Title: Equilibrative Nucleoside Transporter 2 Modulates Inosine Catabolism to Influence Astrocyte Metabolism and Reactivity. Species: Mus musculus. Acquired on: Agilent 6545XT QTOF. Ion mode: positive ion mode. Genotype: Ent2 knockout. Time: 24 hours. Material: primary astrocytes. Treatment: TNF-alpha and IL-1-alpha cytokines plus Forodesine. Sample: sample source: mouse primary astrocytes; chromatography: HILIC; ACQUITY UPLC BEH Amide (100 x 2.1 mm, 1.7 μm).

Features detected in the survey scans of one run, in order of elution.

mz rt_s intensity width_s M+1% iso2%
364.898 233 3.5e2 2 - -
282.896 234 5.9e2 4 - -
462.818 234 4.4e2 3 - -
502.811 234 3.6e2 2 - -
470.806 234 3.2e2 3 - -
364.842 234 1.0e3 6 - -
250.891 234 6.6e2 5 - -
290.883 234 5.8e2 6 - -
486.838 234 4.2e2 3 - -
486.778 234 4.0e2 4 - -
404.834 235 4.6e2 4 - -
428.795 235 4.4e2 7 - -
412.821 235 3.4e2 3 - -
494.766 235 2.4e2 3 - -
266.865 236 1.1e3 9 - -
306.857 236 1.0e3 6 - -
388.803 236 8.1e2 8 - -
372.829 236 5.7e2 7 - -
444.769 236 4.6e2 9 - -
380.816 236 4.5e2 6 - -
510.741 236 3.8e2 5 - -
406.775 236 3.9e2 7 - -
284.837 236 3.1e2 5 - -
322.832 237 1.1e3 7 - -
338.805 237 9.0e2 18 - -
191.040 237 5.8e2 6 - -
526.714 237 3.5e2 6 - -
404.777 238 9.5e2 11 - -
460.743 238 4.3e2 9 - -
282.839 238 1.0e3 14 - -
350.934 238 3.4e2 3 - -
241.154 239 4.4e2 4 - -
222.988 240 5.4e2 6 - -
207.014 240 4.8e2 6 - -
366.907 240 4.1e2 5 - -
260.944 240 3.1e2 3 - -
162.113 240 5.2e2 8 - -
85.028 240 4.2e2 3 - -
102.055 241 1.5e3 4 - -
56.050 241 9.6e2 4 - -
244.970 241 7.2e2 5 - -
147.077 241 3.4e2 2 - -
136.062 242 1.2e3 5 - -
156.102 242 8.2e2 4 - -
132.076 242 7.9e2 6 - -
82.065 242 3.7e2 6 - -
204.226 242 2.8e2 4 - -
134.027 242 6.9e2 4 - -
69.034 242 6.9e2 4 - -
104.071 242 4.2e2 3 - -
88.022 242 3.4e2 4 - -
101.060 243 9.5e2 7 - -
194.117 243 3.6e2 6 - -
542.688 243 2.5e2 3 - -
425.114 246 3.4e2 6 - -
258.975 247 3.4e2 4 - -
240.100 247 1.2e3 6 - -
561.154 247 9.4e2 4 - -
252.904 247 7.4e2 6 - -
306.088 247 7.3e2 6 - -
207.206 247 7.2e2 4 - -
60.081 247 4.1e2 4 - -
352.860 247 2.8e2 4 - -
214.948 248 1.5e3 6 - -
80.974 248 9.6e2 6 - -
71.073 248 8.0e2 6 - -
441.089 248 7.8e2 7 - -
657.141 248 5.8e2 4 - -
545.180 248 5.8e2 5 - -
262.103 248 5.3e2 4 - -
268.878 248 5.0e2 5 - -
321.066 248 5.0e2 6 - -
340.966 248 4.5e2 5 - -
575.149 248 4.3e2 3 - -
627.171 248 3.9e2 3 - -
336.087 248 8.6e2 6 - -
522.201 248 7.3e2 5 - -
383.069 248 5.0e2 8 - -
198.974 248 3.8e2 4 - -
344.073 248 3.6e2 5 - -
426.112 249 1.3e3 8 - -
403.134 249 1.1e3 5 - -
276.191 251 1.3e3 5 - -
448.074 251 5.4e2 4 - -
184.937 251 3.3e2 2 - -
83.050 252 3.7e2 3 - -
228.927 252 8.7e2 3 - -
244.901 252 7.2e2 3 - -
100.076 252 5.7e2 5 - -
200.912 252 4.6e2 2 - -
463.317 252 3.4e2 8 - -
116.107 252 3.1e2 4 - -
358.216 253 9.9e2 10 - -
102.091 253 8.4e2 4 - -
124.087 253 7.5e2 15 - -
55.054 253 5.7e2 35 - -
291.974 253 8.3e2 6 - -
238.044 253 4.4e2 4 - -
437.301 253 3.4e2 9 - -
82.053 253 3.4e2 4 - -
56.049 253 3.3e2 6 - -
576.063 254 4.7e2 4 - -
429.239 254 4.5e2 7 - -
253.202 254 4.5e2 6 - -
130.159 254 2.9e2 7 - -
113.071 254 4.4e2 4 - -
236.175 254 4.0e2 4 - -
121.064 254 2.8e2 2 - -
139.123 255 1.4e3 76 - -
461.055 255 3.5e2 5 - -
149.024 255 2.6e2 4 - -
110.096 255 9.6e2 57 - -
109.076 255 3.8e2 5 - -
620.160 255 3.5e2 2 - -
195.003 256 8.5e2 6 - -
125.071 256 4.1e2 17 - -
79.054 256 3.8e2 14 - -
165.054 256 3.7e2 11 - -
252.904 256 3.3e2 3 - -
95.086 256 2.7e2 3 - -
113.115 256 9.6e2 57 - -
276.000 256 7.2e2 5 - -
556.217 256 5.2e2 5 - -
332.146 256 3.7e2 4 - -
186.197 256 3.2e2 5 - -
159.168 257 3.7e2 8 - -
128.126 257 3.7e2 15 - -
354.779 258 8.3e2 14 - -
172.181 258 6.1e2 76 - -
176.037 258 3.7e2 4 - -
93.044 258 3.5e2 5 - -
201.102 258 2.7e2 5 - -
167.108 258 2.6e2 4 - -
322.106 258 7.0e2 4 - -
156.149 258 3.6e2 17 - -
77.038 258 3.2e2 6 - -
300.811 258 3.1e2 11 - -
298.813 259 1.0e3 15 - -
436.724 259 7.9e2 13 - -
420.751 259 7.3e2 13 - -
314.786 259 4.6e2 18 - -
129.102 259 3.3e2 5 - -
405.208 260 1.2e3 6 - -
370.752 260 4.8e2 10 - -
142.142 260 3.0e2 12 - -
266.864 261 3.3e2 11 - -
588.189 262 1.1e3 5 32 -
476.717 262 3.4e2 7 - -
381.079 264 6.1e2 5 - -
157.169 264 3.3e2 3 - -
143.154 265 4.2e2 9 - -
99.099 265 4.2e2 13 - -
130.159 265 3.2e2 4 - -
142.142 265 3.3e2 5 - -
222.113 266 4.1e2 18 - -
225.207 266 3.9e2 13 - -
215.138 268 5.4e2 7 - -
290.134 268 5.5e2 3 - -
219.025 269 1.5e3 3 - -
499.011 269 1.4e3 4 - -
392.058 269 1.3e3 4 - -
258.181 269 1.3e3 7 - -
294.057 269 1.1e3 3 - -
520.993 269 8.0e2 4 - -
308.091 269 7.7e2 4 - -
430.013 269 7.2e2 3 - -
536.966 269 6.4e2 4 - -
501.009 269 4.3e2 2 - -
429.238 269 3.5e2 10 - -
505.018 269 3.3e2 2 - -
153.138 269 2.8e2 5 - -
459.039 269 1.1e3 4 - -
443.065 269 5.6e2 3 - -
467.062 269 4.2e2 2 - -
116.016 269 4.0e2 2 - -
262.128 270 8.0e2 4 - -
112.098 270 3.1e2 7 - -
280.092 270 3.1e2 5 - -
437.302 270 3.9e2 26 - -
200.094 271 3.9e2 7 - -
99.099 271 3.1e2 8 - -
296.116 271 1.3e3 6 - -
241.130 271 8.6e2 6 - -
113.023 271 6.2e2 4 - -
192.024 271 4.5e2 3 - -
131.033 271 4.3e2 3 - -
430.962 272 1.4e3 3 - -
207.998 272 1.2e3 3 - -
229.979 272 1.0e3 4 - -
446.935 272 1.0e3 3 - -
414.988 272 9.3e2 3 - -
468.918 272 9.1e2 4 - -
452.944 272 7.3e2 4 - -
57.034 272 6.3e2 4 - -
637.952 272 5.7e2 3 - -
653.926 272 5.0e2 2 - -
263.925 272 4.9e2 3 - -
259.113 272 4.5e2 3 - -
675.907 272 4.5e2 3 - -
247.952 272 4.1e2 4 - -
436.969 272 3.8e2 2 - -
484.892 272 3.5e2 3 - -
621.978 272 3.3e2 2 - -
446.134 272 3.8e2 3 - -
115.076 272 2.8e2 5 - -
402.098 272 2.7e2 2 - -
129.102 273 9.3e2 10 - -
572.194 273 4.9e2 3 - -
463.317 273 3.7e2 12 - -
301.921 273 3.2e2 2 - -
91.054 273 2.9e2 3 - -
121.064 273 2.8e2 4 - -
79.054 274 3.3e2 6 - -
139.075 274 3.0e2 4 - -
177.124 274 3.5e2 4 - -
298.813 275 6.2e2 4 - -
282.839 275 4.0e2 2 - -
100.076 275 4.6e2 12 - -
83.050 275 3.5e2 6 - -
338.806 275 3.5e2 2 - -
165.054 275 3.4e2 6 - -
78.985 275 2.7e2 4 - -
75.092 276 4.9e2 53 - -
347.084 277 8.5e2 5 - -
440.887 277 4.8e2 3 - -
249.911 277 3.2e2 3 - -
233.937 277 3.1e2 3 - -
209.956 278 6.4e2 4 - -
402.931 278 6.2e2 2 - -
386.957 278 4.1e2 2 - -
247.912 278 1.3e3 5 - -
74.024 278 5.8e2 3 - -
88.040 278 4.8e2 3 - -
424.912 278 4.0e2 3 - -
215.964 279 6.7e2 4 - -
139.075 279 2.6e2 2 - -
181.109 280 1.3e3 5 - -
122.071 280 3.2e2 2 - -
127.075 280 3.1e2 5 - -
101.060 280 3.2e2 16 - -
83.060 281 1.3e3 43 - -
95.060 281 5.6e2 34 - -
210.087 281 8.6e2 5 - -
198.087 281 5.5e2 4 - -
245.113 282 1.1e3 3 - -
70.065 282 5.2e2 72 - -
153.091 282 2.6e2 4 - -
162.076 282 6.8e2 3 - -
204.226 282 4.7e2 59 - -
113.060 282 3.6e2 21 - -
125.107 283 1.1e3 75 - -
314.786 284 3.3e2 12 - -
169.086 284 3.1e2 9 - -
111.044 284 2.9e2 4 - -
156.102 284 1.3e3 5 - -
165.054 284 4.1e2 3 - -
153.138 284 3.4e2 14 - -
420.750 285 5.4e2 22 - -
130.142 286 1.4e3 57 - -
98.975 286 7.5e2 44 - -
436.724 286 3.8e2 22 - -
99.099 286 3.7e2 14 - -
354.779 286 5.1e2 23 - -
202.180 286 4.9e2 77 - -
128.126 286 4.2e2 32 - -
198.197 287 1.1e3 59 - -
178.873 287 1.1e3 25 - -
120.065 287 5.9e2 4 - -
298.813 288 9.0e2 24 - -
282.839 288 6.3e2 24 - -
249.108 288 6.0e2 3 - -
103.955 289 5.0e2 16 - -
346.047 290 7.3e2 3 - -
100.112 290 5.5e2 6 - -
165.054 290 3.3e2 19 - -
308.091 291 7.3e2 3 - -
436.138 291 5.3e2 3 - -
429.239 291 3.7e2 14 - -
196.856 291 4.5e2 2 - -
95.060 291 3.2e2 13 - -
123.055 291 2.8e2 4 - -
232.140 292 4.6e2 3 - -
180.882 292 3.8e2 2 - -
139.051 292 3.1e2 5 - -
130.050 293 6.0e2 9 - -
78.985 293 3.5e2 20 - -
201.102 294 6.2e2 48 - -
463.316 294 3.3e2 14 - -
147.169 295 9.6e2 28 - -
127.075 295 3.1e2 4 - -
130.159 295 4.6e2 45 - -
125.071 295 4.2e2 25 - -
560.077 296 3.7e2 3 - -
322.831 297 5.2e2 22 - -
96.081 297 4.9e2 73 - -
162.899 297 6.0e2 26 - -
412.112 297 4.5e2 2 - -
228.226 298 8.4e2 54 - -
338.805 298 6.8e2 25 - -
153.091 298 3.6e2 11 - -
404.777 299 5.9e2 23 - -
144.927 299 1.2e3 25 - -
159.168 299 6.5e2 42 - -
266.865 299 4.2e2 23 - -
142.142 300 4.0e2 34 - -
423.098 300 3.4e2 2 - -
426.047 301 1.4e3 3 - -
468.093 301 1.2e3 3 - -
386.025 301 8.7e2 3 - -
370.052 301 7.7e2 3 - -
408.007 301 6.1e2 3 - -
445.963 301 4.3e2 2 - -
423.981 301 5.9e2 3 - -
119.035 301 5.5e2 3 - -
515.154 302 6.2e2 3 - -
143.154 302 3.4e2 5 - -
135.044 302 2.7e2 5 - -
58.065 303 9.8e2 54 - -
705.980 305 4.1e2 3 - -
111.044 305 3.2e2 3 - -
668.025 306 1.0e3 4 - -
683.999 306 7.6e2 4 - -
322.259 306 6.8e2 27 - -
125.071 306 4.0e2 15 - -
465.333 306 3.3e2 5 - -
630.070 306 1.5e3 4 - -
86.060 306 7.6e2 31 - -
320.218 306 6.5e2 7 - -
111.080 306 6.1e2 58 - -
139.075 306 5.1e2 38 - -
333.195 306 4.7e2 4 - -
652.049 306 3.7e2 2 - -
107.086 306 3.0e2 3 - -
375.098 307 1.1e3 5 - -
123.055 307 9.2e2 5 - -
101.060 307 6.4e2 6 - -
186.075 307 6.0e2 4 - -
78.985 307 5.8e2 10 - -
429.239 307 4.8e2 28 - -
446.134 307 4.7e2 3 - -
169.086 307 4.5e2 35 - -
402.096 307 3.4e2 2 - -
156.077 307 3.2e2 6 - -
116.107 307 9.2e2 39 - -
225.132 307 5.8e2 75 - -
702.070 307 4.1e2 4 - -
119.088 307 3.2e2 3 - -
183.102 307 3.0e2 3 - -
154.087 307 2.8e2 2 - -
196.868 308 6.9e2 4 - -
113.060 308 5.3e2 20 - -
109.065 308 4.8e2 5 - -
109.076 308 4.4e2 53 - -
104.071 308 4.4e2 9 - -
686.095 308 4.2e2 2 - -
437.302 308 3.9e2 32 - -
103.086 308 3.7e2 4 - -
345.130 308 3.3e2 10 - -
212.841 308 8.2e2 4 - -
115.076 308 5.4e2 22 - -
137.097 309 3.5e2 9 - -
91.054 309 4.1e2 49 - -
335.074 309 3.2e2 2 - -
354.778 310 3.9e2 3 - -
338.806 310 4.4e2 3 - -
75.092 310 4.1e2 6 - -
404.776 310 3.9e2 3 - -
282.839 311 5.3e2 5 - -
79.054 311 4.8e2 44 - -
427.376 311 2.4e2 4 - -
73.085 311 7.3e2 15 - -
103.955 311 5.9e2 19 - -
155.070 311 3.2e2 12 - -
298.812 312 4.7e2 4 - -
94.930 312 3.8e2 4 - -
420.750 312 2.7e2 3 - -
156.149 312 6.4e2 51 - -
138.066 312 5.5e2 48 - -
204.226 312 4.8e2 5 - -
99.099 312 4.0e2 14 - -
82.065 313 5.7e2 74 - -
82.914 313 5.4e2 94 - -
162.899 313 5.0e2 4 - -
142.142 313 3.8e2 5 - -
400.953 313 5.4e2 2 - -
121.064 313 2.9e2 4 - -
251.981 313 2.9e2 4 - -
112.051 314 1.4e3 3 - -
325.043 314 6.8e2 2 - -
384.980 314 5.8e2 3 - -
347.025 314 4.5e2 2 - -
182.081 314 4.6e2 10 - -
128.071 314 3.1e2 6 - -
375.098 315 1.3e3 10 - -
511.095 315 9.9e2 3 - -
527.069 315 9.7e2 3 - -
184.073 315 7.6e2 5 - -
490.225 315 7.4e2 2 - -
446.134 315 5.6e2 9 - -
402.098 315 4.2e2 8 - -
